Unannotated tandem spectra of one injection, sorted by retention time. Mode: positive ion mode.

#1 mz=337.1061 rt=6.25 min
peak_mz,norm. int.
335.2238,1.00
223.0460,0.51
163.0764,0.47
270.1036,0.39
177.1512,0.38
275.0637,0.38
280.0771,0.35
284.9798,0.34
147.1175,0.31
236.1393,0.29
292.9987,0.29
209.8694,0.26
250.9323,0.26
263.1991,0.25

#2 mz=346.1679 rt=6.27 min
peak_mz,norm. int.
179.1427,1.00
346.1679,0.67
180.1496,0.09
179.1159,0.07
222.1584,0.07
303.1371,0.05
175.1478,0.05
319.1485,0.05
264.0203,0.05
158.9666,0.04
178.1624,0.04
94.0362,0.04

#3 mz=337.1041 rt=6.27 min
peak_mz,norm. int.
337.1056,1.00
335.2094,0.24
95.0851,0.14
213.1618,0.14
319.2811,0.13
220.0294,0.11
278.1489,0.11
335.2531,0.11
233.9416,0.10
277.2244,0.10
279.2072,0.10
281.9275,0.10
215.9690,0.09
248.2076,0.09

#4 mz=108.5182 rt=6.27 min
peak_mz,norm. int.
98.5124,1.00
87.0036,0.18
95.5107,0.16
97.5133,0.11
96.5109,0.10
96.0092,0.09
98.6176,0.06

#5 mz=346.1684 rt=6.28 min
peak_mz,norm. int.
179.1423,1.00
346.1687,0.56
123.0793,0.13
180.1442,0.06
161.1290,0.06
322.6743,0.05

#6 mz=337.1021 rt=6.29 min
peak_mz,norm. int.
337.1028,1.00
335.2161,0.14
165.0606,0.13
205.0398,0.10
214.9765,0.08
319.2777,0.08
217.0032,0.07
263.1641,0.06
80.9446,0.06
178.8879,0.06
200.0242,0.05
191.0510,0.05
163.0230,0.04

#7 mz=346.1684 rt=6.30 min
peak_mz,norm. int.
179.1445,1.00
346.1679,0.53
180.1454,0.06
321.2230,0.05
126.0226,0.05
123.0796,0.05
282.1338,0.05
306.1238,0.05
236.9558,0.05
326.1301,0.05
311.1720,0.04
193.1491,0.04
203.0891,0.04

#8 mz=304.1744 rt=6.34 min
peak_mz,norm. int.
113.0611,1.00
129.0181,0.24
139.0026,0.17
203.0924,0.13
185.0856,0.12
287.1464,0.08
157.0096,0.08
175.0258,0.07
114.0645,0.06
113.0336,0.05
259.1656,0.05
246.0340,0.04
231.0847,0.04
207.0601,0.04

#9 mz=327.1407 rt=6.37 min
peak_mz,norm. int.
327.1406,1.00
237.1482,0.12
322.9680,0.11
193.0800,0.10
120.0904,0.10
249.2630,0.10
254.0142,0.10
245.0315,0.10
281.9183,0.10
267.0937,0.09
181.0852,0.08
281.1379,0.08
286.0036,0.08
325.2207,0.08

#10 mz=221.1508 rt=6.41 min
peak_mz,norm. int.
221.1517,1.00
161.0161,0.10
174.9939,0.10
177.0581,0.09
192.1133,0.08
124.9634,0.08
119.0467,0.07

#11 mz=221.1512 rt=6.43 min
peak_mz,norm. int.
221.1511,1.00
192.9976,0.24
191.0397,0.09
121.0290,0.08
149.9982,0.08
203.1420,0.08
219.0608,0.07
174.9907,0.06
164.0729,0.06
147.1113,0.04
196.9699,0.03

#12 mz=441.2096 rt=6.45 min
peak_mz,norm. int.
441.2078,1.00
310.0333,0.13
303.9810,0.08
337.0535,0.07
268.9720,0.07
298.8693,0.07
157.0643,0.06
307.2599,0.06
316.0602,0.06
398.8680,0.06
400.8537,0.05
151.9028,0.05
336.8842,0.05
358.8219,0.05

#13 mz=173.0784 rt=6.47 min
peak_mz,norm. int.
173.0815,1.00
150.0126,0.56
131.9296,0.19
131.9533,0.13
122.0137,0.13
149.9402,0.11
83.0201,0.09
84.9572,0.09

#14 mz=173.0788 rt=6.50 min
peak_mz,norm. int.
173.0781,1.00
150.0124,0.70
84.9618,0.18
100.0796,0.14
99.0023,0.11
132.0024,0.09
170.0735,0.07
149.9425,0.05
155.9761,0.05

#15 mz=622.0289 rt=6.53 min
peak_mz,norm. int.
622.0248,1.00
482.9960,0.10
267.8700,0.09
500.9224,0.09
429.1652,0.08
119.0816,0.07
426.0087,0.07
267.9518,0.07
80.9461,0.06
342.9204,0.06
429.9850,0.06
558.0444,0.06
454.9538,0.06
311.9448,0.05

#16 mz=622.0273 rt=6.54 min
peak_mz,norm. int.
622.0280,1.00
478.1532,0.11
393.9598,0.09
560.0143,0.08
83.0091,0.06
200.8795,0.06
325.0864,0.06
312.9040,0.06
380.0443,0.06
412.8754,0.06
132.9854,0.05
208.9638,0.05
458.9058,0.05
148.1081,0.05

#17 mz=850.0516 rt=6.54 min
peak_mz,norm. int.
808.0101,1.00
675.9824,0.17
808.9905,0.15
655.9743,0.09
327.2107,0.07
745.3987,0.07
537.7659,0.06
563.9671,0.06
476.9124,0.06
421.6750,0.06
517.7750,0.06
337.1822,0.06
288.9705,0.05
771.4467,0.05

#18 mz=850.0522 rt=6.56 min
peak_mz,norm. int.
808.0000,1.00
850.0620,0.30
809.0074,0.19
256.9697,0.16
675.9805,0.14
563.9443,0.12
632.9879,0.11
86.0978,0.10
807.9084,0.10
120.0670,0.09
451.9429,0.08
586.9409,0.08
789.3760,0.08
208.9748,0.08

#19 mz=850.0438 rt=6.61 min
peak_mz,norm. int.
807.9943,1.00
809.0123,0.19
850.0403,0.12
543.9655,0.10
158.9634,0.09
675.9822,0.08
638.7979,0.08
829.5520,0.08
782.1987,0.07
129.1020,0.06
130.0516,0.06
505.0422,0.06
764.6400,0.06
299.9051,0.06

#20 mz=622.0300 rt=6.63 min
peak_mz,norm. int.
622.0263,1.00
371.0605,0.18
289.9295,0.14
563.1107,0.13
287.9386,0.13
477.9989,0.13
336.9457,0.12
540.0341,0.12
347.1508,0.12
254.9335,0.11
395.9622,0.11
477.9750,0.11
353.0817,0.10
176.9598,0.10

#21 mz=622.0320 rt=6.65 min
peak_mz,norm. int.
622.0295,1.00
413.9778,0.10
207.0778,0.09
291.9428,0.08
286.9091,0.07
310.9131,0.07
516.8199,0.07
486.7970,0.07
603.1962,0.07
387.8152,0.06
424.9927,0.06
80.9503,0.06
204.9743,0.06
348.9084,0.06

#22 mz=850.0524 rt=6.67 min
peak_mz,norm. int.
807.9971,1.00
850.0440,0.44
675.9813,0.20
563.9787,0.16
809.0072,0.14
158.9713,0.13
844.3856,0.12
84.0488,0.09
459.9678,0.09
282.9289,0.08
557.5657,0.07
674.8870,0.07
357.9565,0.07
245.9271,0.07

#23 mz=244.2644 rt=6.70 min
peak_mz,norm. int.
244.2656,1.00
139.0009,0.15
239.0426,0.13
105.0698,0.07
192.9830,0.07
185.0436,0.06
220.0177,0.06

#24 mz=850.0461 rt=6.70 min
peak_mz,norm. int.
808.0000,1.00
850.0566,0.33
675.9503,0.11
806.9312,0.09
230.9281,0.08
125.0676,0.08
383.9519,0.08
775.2645,0.08
183.1234,0.08
339.9387,0.08
809.9924,0.08
449.0856,0.07
690.7876,0.07
733.7837,0.07

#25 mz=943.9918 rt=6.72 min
peak_mz,norm. int.
943.9940,1.00
941.0133,0.24
230.0765,0.16
814.8730,0.14
347.8756,0.14
317.1608,0.11
726.1849,0.11
933.4529,0.11
600.8971,0.11
610.8539,0.10
662.8409,0.10
711.3838,0.10
760.7802,0.10
778.7243,0.10

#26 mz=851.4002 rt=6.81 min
peak_mz,norm. int.
437.1946,1.00
807.9966,0.55
438.2023,0.33
809.0018,0.12
439.1987,0.10
675.9933,0.07
694.0061,0.06
268.9509,0.05
319.9395,0.04
427.0234,0.04
436.9633,0.04
710.7667,0.04

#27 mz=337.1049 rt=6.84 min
peak_mz,norm. int.
337.1055,1.00
335.2166,0.16
250.9438,0.15
205.9949,0.12
268.0795,0.11
325.1299,0.10
151.0794,0.09
170.9628,0.08
335.1740,0.08
155.0141,0.08
166.9445,0.07
83.0202,0.07
178.8897,0.07
274.9057,0.07

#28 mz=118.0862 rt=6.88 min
peak_mz,norm. int.
118.0849,1.00
85.0085,0.11
115.0410,0.08
98.9871,0.07

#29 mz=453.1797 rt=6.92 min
peak_mz,norm. int.
320.9952,1.00
230.9931,0.73
239.0275,0.66
202.9325,0.63
377.1982,0.61
272.9789,0.59
310.9395,0.59
279.9644,0.56
406.8835,0.56
451.2984,0.56
233.9343,0.54
350.9028,0.54
395.1108,0.54
370.8775,0.51

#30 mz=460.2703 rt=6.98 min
peak_mz,norm. int.
119.0846,1.00
415.2105,0.73
460.2707,0.57
281.1421,0.32
416.2087,0.22
358.9251,0.16
434.2025,0.15
135.0745,0.14
418.9647,0.14
293.1318,0.13
376.0662,0.13
107.0843,0.11
252.9258,0.11
282.2389,0.10

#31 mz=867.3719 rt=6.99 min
peak_mz,norm. int.
453.1669,1.00
454.1728,0.25
455.1729,0.12

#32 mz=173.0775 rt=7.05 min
peak_mz,norm. int.
173.0785,1.00
150.0125,0.34
151.0144,0.19
149.9393,0.17
148.9764,0.13
162.0051,0.10
130.9621,0.10
154.0208,0.09
154.0826,0.09
76.0330,0.08

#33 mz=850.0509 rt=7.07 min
peak_mz,norm. int.
808.0028,1.00
437.1927,0.29
675.9745,0.18
684.8344,0.15
809.0059,0.12
628.7057,0.11
743.5359,0.10
416.8548,0.10
693.9924,0.10
560.9685,0.09
811.2438,0.09
438.1892,0.08
366.9892,0.08
541.2155,0.07

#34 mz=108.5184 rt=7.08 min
peak_mz,norm. int.
98.5114,1.00
87.0056,0.44
99.5165,0.16
97.5148,0.15
86.5069,0.14
95.0315,0.13
106.0121,0.11

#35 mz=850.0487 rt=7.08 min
peak_mz,norm. int.
808.0013,1.00
850.0538,0.47
437.1904,0.37
809.0150,0.23
438.1866,0.10
636.5852,0.07
410.9904,0.07
464.8691,0.07
137.0591,0.06
543.9481,0.06
676.0194,0.06
809.9996,0.06
476.8702,0.06
131.1220,0.05

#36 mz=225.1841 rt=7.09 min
peak_mz,norm. int.
225.1861,1.00
125.8654,0.12
97.9717,0.12
205.8299,0.12
116.9512,0.11
186.0198,0.11
214.0826,0.10
134.9897,0.08
181.1234,0.08
123.0792,0.07
156.9404,0.07
179.9765,0.07
113.9585,0.07
184.9888,0.07

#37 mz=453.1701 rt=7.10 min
peak_mz,norm. int.
453.1752,1.00
330.2894,0.14
392.9512,0.14
294.0262,0.13
382.0886,0.12
185.0397,0.12
337.0004,0.12
359.2604,0.12
265.1685,0.08
384.8094,0.07
141.0694,0.07
377.0393,0.07
374.9775,0.07
353.0012,0.07

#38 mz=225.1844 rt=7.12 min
peak_mz,norm. int.
225.1838,1.00
207.1398,0.11
163.0057,0.08
140.9133,0.07
207.1071,0.07
165.1306,0.07
155.9676,0.06
159.9676,0.05
163.9385,0.05
119.0447,0.05

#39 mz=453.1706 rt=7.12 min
peak_mz,norm. int.
453.1741,1.00
409.1759,0.10
365.2038,0.10
207.0644,0.10
258.8860,0.09
432.7737,0.09
333.2013,0.07
396.8529,0.07
163.0584,0.07
199.8231,0.06
410.1307,0.06
376.8574,0.06
319.2201,0.05
348.8459,0.05

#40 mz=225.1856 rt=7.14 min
peak_mz,norm. int.
225.1854,1.00
200.9671,0.13
152.1548,0.11
141.9561,0.09
178.1175,0.08
131.9743,0.07
159.9695,0.07
139.0734,0.07
163.9350,0.06
143.9326,0.05
180.0958,0.04
135.0058,0.04
117.9746,0.04

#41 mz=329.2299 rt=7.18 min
peak_mz,norm. int.
329.2285,1.00
288.8721,0.24
83.0213,0.21
107.0511,0.18
243.9626,0.14
289.0372,0.13
117.0049,0.13
294.0889,0.12
191.1723,0.12
144.9924,0.11
226.8951,0.11
301.6758,0.11
131.9793,0.11
255.1230,0.11

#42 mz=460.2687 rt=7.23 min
peak_mz,norm. int.
119.0853,1.00
460.2673,0.99
415.2123,0.95
135.0813,0.31
416.2148,0.30
281.1368,0.13
129.0560,0.08
120.0951,0.06
417.2144,0.06
434.1904,0.06
133.0699,0.05
282.1414,0.05
120.0789,0.05
147.0687,0.05

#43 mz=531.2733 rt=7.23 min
peak_mz,norm. int.
119.0853,1.00
531.2739,0.25
263.1272,0.13
133.0643,0.11
120.0895,0.10

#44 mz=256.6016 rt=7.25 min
peak_mz,norm. int.
135.0811,1.00
254.0945,0.25
245.0871,0.23
227.0851,0.23
156.0466,0.23
178.0582,0.22
225.0229,0.21
207.0135,0.17
169.0488,0.17
107.0849,0.15
180.0492,0.15
119.0839,0.14
126.9706,0.13
199.0728,0.12

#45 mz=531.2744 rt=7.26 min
peak_mz,norm. int.
119.0854,1.00
531.2712,0.21
263.1281,0.13
133.0639,0.11
120.0896,0.08
397.2033,0.07

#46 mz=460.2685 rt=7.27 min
peak_mz,norm. int.
415.2112,1.00
119.0846,0.94
460.2659,0.79
135.0794,0.36
416.2186,0.21
281.1362,0.16
120.0882,0.14
136.0851,0.08
282.1427,0.08
434.1864,0.06
265.0902,0.06
266.0631,0.05
147.0650,0.05

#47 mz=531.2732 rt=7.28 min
peak_mz,norm. int.
119.0849,1.00
531.2715,0.36
263.1282,0.15
133.0653,0.15
118.0858,0.08
411.1867,0.06
135.0788,0.05
107.0872,0.05
307.1109,0.04
111.0438,0.04
118.9207,0.04
358.1002,0.04
386.1249,0.04

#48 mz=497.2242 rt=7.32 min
peak_mz,norm. int.
437.1928,1.00
438.1970,0.26
215.0426,0.05
495.1490,0.05
269.0049,0.04
384.1121,0.04
348.7830,0.04

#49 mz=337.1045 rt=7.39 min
peak_mz,norm. int.
335.2210,1.00
158.9630,0.88
296.0430,0.47
237.1007,0.43
80.9511,0.42
226.1317,0.40
188.0045,0.38
277.2052,0.37
137.0585,0.35
285.1882,0.35
142.9489,0.33
219.9759,0.33
83.0218,0.32
209.1099,0.30

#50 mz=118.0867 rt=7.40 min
peak_mz,norm. int.
118.0865,1.00
117.9749,0.11
118.1231,0.08
117.0432,0.07
117.9597,0.06
116.9717,0.04

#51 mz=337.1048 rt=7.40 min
peak_mz,norm. int.
337.1050,1.00
335.2110,0.38
204.9382,0.16
313.1261,0.16
135.0217,0.13
255.0652,0.13
167.0685,0.11
176.0233,0.11
252.8733,0.11
321.2415,0.10
326.9626,0.10
236.8954,0.08
300.9328,0.08
315.9415,0.08

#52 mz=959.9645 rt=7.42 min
peak_mz,norm. int.
677.9664,1.00
957.9976,0.95
835.2499,0.93
572.1653,0.86
858.6158,0.81
814.6621,0.76
513.1086,0.74
903.2719,0.67
481.0022,0.64
922.0345,0.62
218.9222,0.60
437.1848,0.60
602.9318,0.60
797.6653,0.57

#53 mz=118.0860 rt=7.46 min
peak_mz,norm. int.
118.0855,1.00
94.9930,0.05

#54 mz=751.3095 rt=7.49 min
peak_mz,norm. int.
437.1931,1.00
337.1037,0.48
438.1947,0.24
338.1076,0.09
339.1201,0.06
337.0620,0.05

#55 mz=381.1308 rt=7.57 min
peak_mz,norm. int.
381.1340,1.00
248.3031,0.10
324.3542,0.08
340.8760,0.08
340.9362,0.07
240.8526,0.07
333.9180,0.07
339.0148,0.07
184.9482,0.06
224.8832,0.06
284.9375,0.06
243.8687,0.05
118.0019,0.05
132.9879,0.05

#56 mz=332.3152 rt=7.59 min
peak_mz,norm. int.
332.3129,1.00
230.9917,0.25
258.9517,0.20
218.0660,0.19
83.0235,0.18
122.0666,0.18
122.0832,0.15
249.0014,0.14
116.0732,0.14
177.0257,0.14
330.3061,0.13
291.0241,0.13
288.9301,0.12
292.1219,0.12

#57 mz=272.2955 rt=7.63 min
peak_mz,norm. int.
272.2940,1.00
260.1356,0.09
137.0030,0.07
248.9987,0.07
155.0161,0.06
219.1914,0.06
211.0865,0.05
135.0025,0.05
249.0861,0.05
148.0064,0.05
135.0828,0.04
230.9805,0.04
155.1059,0.04
250.9423,0.04

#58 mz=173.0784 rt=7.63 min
peak_mz,norm. int.
173.0793,1.00
150.0149,0.68
136.0731,0.20
104.0071,0.12
132.0071,0.12
149.1017,0.05

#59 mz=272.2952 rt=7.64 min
peak_mz,norm. int.
272.2961,1.00
263.9319,0.13
118.9917,0.13
120.9801,0.09
115.0090,0.08
225.0420,0.08
134.9648,0.08
197.0612,0.08
181.0535,0.07
135.0668,0.06
257.1630,0.06
157.1817,0.06
172.9374,0.06
247.1254,0.06

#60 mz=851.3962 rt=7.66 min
peak_mz,norm. int.
437.1924,1.00
808.0017,0.71
438.2004,0.28
809.0060,0.09
439.1990,0.07
675.9676,0.06
303.1240,0.05
299.9366,0.05
482.9102,0.05
286.0779,0.05
809.0525,0.04
497.8536,0.04
607.9125,0.04
304.1317,0.04

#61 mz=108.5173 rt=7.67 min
peak_mz,norm. int.
87.0062,1.00
96.0092,0.59
88.9890,0.27
99.0101,0.12

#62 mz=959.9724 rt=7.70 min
peak_mz,norm. int.
959.9603,1.00
803.9537,0.22
449.9280,0.16
479.8689,0.14
514.1440,0.14
837.0519,0.14
258.1310,0.13
380.1587,0.13
636.8869,0.13
667.0862,0.13
706.9898,0.13
793.5722,0.13
833.4767,0.13
300.9053,0.12

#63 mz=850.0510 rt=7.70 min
peak_mz,norm. int.
437.1953,1.00
807.9922,0.74
435.1806,0.38
850.0400,0.24
809.0060,0.21
245.9349,0.15
438.2021,0.12
436.1942,0.09
133.0888,0.09
451.9610,0.09
807.9312,0.08
675.9812,0.08
788.1702,0.07
252.1632,0.06

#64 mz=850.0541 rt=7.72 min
peak_mz,norm. int.
808.0045,1.00
437.1906,0.84
850.0510,0.34
438.1972,0.12
809.0036,0.12
807.9149,0.10
435.1808,0.09
563.9688,0.08
543.9741,0.07
675.9920,0.07
360.4013,0.06
700.4871,0.06
227.1079,0.06
372.1384,0.06

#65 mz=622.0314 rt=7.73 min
peak_mz,norm. int.
622.0332,1.00
350.9547,0.17
290.8750,0.16
540.0026,0.14
499.0027,0.14
286.9423,0.12
455.9905,0.12
453.1855,0.12
356.8791,0.10
290.9414,0.10
477.9951,0.10
619.4022,0.10
472.9162,0.09
536.6852,0.09

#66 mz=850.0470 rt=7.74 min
peak_mz,norm. int.
437.1952,1.00
808.0057,0.81
850.0442,0.54
438.1997,0.29
435.1804,0.22
675.9806,0.13
809.0150,0.13
846.2561,0.11
563.9725,0.10
439.2116,0.10
429.5285,0.09
436.9322,0.08
644.7813,0.08
506.8545,0.08

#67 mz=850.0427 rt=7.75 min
peak_mz,norm. int.
808.0065,1.00
437.1893,0.91
850.0475,0.41
438.2005,0.26
809.0121,0.14
543.9374,0.10
696.0032,0.10
675.9611,0.09
319.9317,0.09
182.9786,0.08
222.9664,0.08
693.9852,0.07
545.9647,0.07
808.9683,0.07

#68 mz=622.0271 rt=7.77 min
peak_mz,norm. int.
622.0327,1.00
246.9160,0.19
245.9390,0.17
475.9857,0.12
539.9857,0.11
477.8769,0.11
535.8452,0.10
516.8893,0.10
324.2522,0.09
526.6213,0.09
307.0809,0.09
616.1601,0.09
361.2805,0.08
173.0249,0.08

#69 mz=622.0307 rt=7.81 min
peak_mz,norm. int.
622.0237,1.00
125.9946,0.09
247.9331,0.09
499.1275,0.09
500.9184,0.09
471.1508,0.09
477.9899,0.09
615.3819,0.09
559.0058,0.08
342.9198,0.08
540.8398,0.08
355.0296,0.07
437.2267,0.07
134.9984,0.07

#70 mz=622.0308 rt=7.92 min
peak_mz,norm. int.
622.0304,1.00
520.0062,0.16
539.9998,0.13
560.0367,0.11
168.0836,0.10
524.0204,0.10
232.9206,0.09
516.2853,0.09
248.9206,0.09
393.9762,0.09
351.9463,0.09
270.9448,0.08
544.9728,0.08
158.9684,0.08

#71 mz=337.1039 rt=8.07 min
peak_mz,norm. int.
337.1045,1.00
83.0136,0.16
178.0304,0.16
193.0852,0.16
107.0718,0.15
123.0814,0.14
253.9859,0.14
144.9925,0.14
332.2331,0.12
220.0044,0.12
222.9135,0.12
184.9395,0.10
222.8779,0.10
182.9297,0.09

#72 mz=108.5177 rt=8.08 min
peak_mz,norm. int.
98.5116,1.00
87.0031,0.77
97.5147,0.18
96.0037,0.12
89.5052,0.05

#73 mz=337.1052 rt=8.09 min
peak_mz,norm. int.
337.1083,1.00
263.1681,0.17
335.2336,0.15
125.0184,0.12
330.9345,0.12
132.9254,0.11
227.0746,0.11
309.0229,0.11
83.0214,0.09
286.8853,0.09
199.0253,0.08
247.1736,0.06
258.9561,0.05
335.2788,0.05

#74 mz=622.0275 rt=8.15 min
peak_mz,norm. int.
622.0255,1.00
285.9539,0.16
507.8959,0.11
548.8137,0.10
269.0294,0.09
190.8988,0.09
229.9384,0.08
151.9429,0.08
204.9745,0.07
245.9359,0.07
292.9892,0.07
323.2528,0.07
336.7874,0.07
455.9109,0.07

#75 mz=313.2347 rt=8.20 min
peak_mz,norm. int.
313.2370,1.00
252.8802,0.07
266.9728,0.06
263.2338,0.05
228.1018,0.05
240.8306,0.05
236.9793,0.05
90.9732,0.04
176.9948,0.04
177.0287,0.04
169.1606,0.04
270.9872,0.04
233.0853,0.04
140.1434,0.04

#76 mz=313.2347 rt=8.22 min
peak_mz,norm. int.
313.2381,1.00
278.9536,0.05
267.8871,0.05
311.2501,0.04
231.9615,0.04
157.9859,0.04
149.0616,0.04
212.1713,0.04
222.9167,0.04
290.8486,0.04
293.0003,0.04
134.9862,0.03
299.0631,0.03
311.3099,0.03

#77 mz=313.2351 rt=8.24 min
peak_mz,norm. int.
313.2337,1.00
261.9443,0.17
266.9698,0.11
247.9625,0.11
130.1244,0.10
177.1666,0.10
248.9000,0.10
290.0360,0.10
289.8724,0.09
190.0281,0.09
272.9060,0.08
311.2545,0.07
289.2554,0.06
184.0779,0.06

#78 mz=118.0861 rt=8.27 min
peak_mz,norm. int.
118.0861,1.00
76.9377,0.04

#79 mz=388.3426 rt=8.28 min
peak_mz,norm. int.
129.0904,1.00
388.3432,0.68
130.0943,0.14
268.9600,0.04
157.0920,0.04
256.2555,0.04
288.9462,0.04

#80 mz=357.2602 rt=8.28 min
peak_mz,norm. int.
357.2595,1.00
184.0671,0.17
243.2895,0.14
267.8878,0.12
314.0276,0.12
355.2551,0.12
153.0118,0.12
167.1068,0.12
158.9656,0.11
299.1651,0.11
263.9962,0.11
313.2728,0.10
85.0994,0.10
95.0150,0.09

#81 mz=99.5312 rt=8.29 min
peak_mz,norm. int.
88.0066,1.00
97.0109,0.67
87.0039,0.35

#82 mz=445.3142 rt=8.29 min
peak_mz,norm. int.
445.3092,1.00
423.2246,0.19
361.9171,0.17
242.2726,0.17
291.0178,0.16
363.9701,0.16
231.8918,0.15
400.8901,0.15
213.0150,0.14
276.9177,0.13
267.1790,0.13
268.9760,0.13
193.1196,0.12
362.9738,0.12

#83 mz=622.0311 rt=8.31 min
peak_mz,norm. int.
622.0239,1.00
619.3635,0.43
620.3753,0.18
504.9461,0.15
446.9151,0.15
540.0125,0.15
511.9608,0.14
574.3662,0.13
288.9528,0.12
446.8516,0.12
354.9383,0.12
329.9516,0.11
449.0887,0.11
513.8948,0.11

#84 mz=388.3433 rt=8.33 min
peak_mz,norm. int.
129.0903,1.00
388.3441,0.63
378.7429,0.06
143.0545,0.06
346.9246,0.06
342.8942,0.05
81.9048,0.05
130.0960,0.05
170.9140,0.05
287.0022,0.04
129.0039,0.04
340.3081,0.04
121.0307,0.04
223.0632,0.04

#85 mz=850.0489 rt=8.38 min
peak_mz,norm. int.
808.0027,1.00
675.9862,0.29
850.0392,0.26
243.9415,0.12
474.7439,0.09
809.0350,0.08
256.8849,0.08
805.0177,0.08
342.9381,0.07
744.7452,0.07
524.9548,0.07
359.9438,0.07
548.3021,0.07
572.2102,0.07

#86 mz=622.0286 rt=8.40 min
peak_mz,norm. int.
622.0337,1.00
619.3807,0.15
620.3745,0.12
484.0018,0.08
573.3889,0.07
269.9348,0.07
375.1319,0.06
343.1341,0.06
393.3094,0.06
541.2374,0.06
227.0277,0.06
378.8754,0.06
321.1146,0.05
372.6513,0.05

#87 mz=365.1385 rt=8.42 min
peak_mz,norm. int.
365.1347,1.00
177.0291,0.11
169.9861,0.10
314.8975,0.10
325.9097,0.09
359.2457,0.08
345.1765,0.08
216.9524,0.08
161.1327,0.08
305.9561,0.07
182.9921,0.06
82.9463,0.06
243.1047,0.06
340.9073,0.06

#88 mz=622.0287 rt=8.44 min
peak_mz,norm. int.
622.0252,1.00
413.2341,0.11
413.9723,0.10
481.2629,0.10
573.1349,0.10
620.3597,0.10
349.9736,0.10
437.0049,0.09
519.4755,0.09
291.2963,0.09
90.9770,0.08
212.9513,0.08
331.9471,0.08
485.2294,0.08

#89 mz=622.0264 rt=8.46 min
peak_mz,norm. int.
622.0234,1.00
540.0009,0.12
583.0529,0.11
208.9263,0.10
245.9320,0.09
569.0948,0.09
620.4857,0.08
620.4296,0.08
284.9587,0.07
307.1000,0.07
368.8874,0.07
252.9305,0.06
410.8737,0.06
514.7830,0.06

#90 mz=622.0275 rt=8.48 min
peak_mz,norm. int.
622.0282,1.00
394.2008,0.15
455.9913,0.14
337.2733,0.13
446.9756,0.12
232.9135,0.11
620.3654,0.11
492.8651,0.11
509.8616,0.11
620.2921,0.11
321.2394,0.10
619.3555,0.10
156.0214,0.10
560.9066,0.10

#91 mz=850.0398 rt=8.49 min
peak_mz,norm. int.
808.0032,1.00
850.0409,0.25
809.0303,0.08
359.9426,0.08
675.9699,0.07
182.9723,0.07
431.9641,0.07
827.8640,0.06
83.0118,0.06
166.9508,0.06
299.9333,0.05
597.9108,0.05
600.3318,0.05
117.0928,0.05

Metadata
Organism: Mus musculus
Acquired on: Bruker impact HD (Q-TOF)
Material: urine
Time: embryonic day 17.5
Dataset: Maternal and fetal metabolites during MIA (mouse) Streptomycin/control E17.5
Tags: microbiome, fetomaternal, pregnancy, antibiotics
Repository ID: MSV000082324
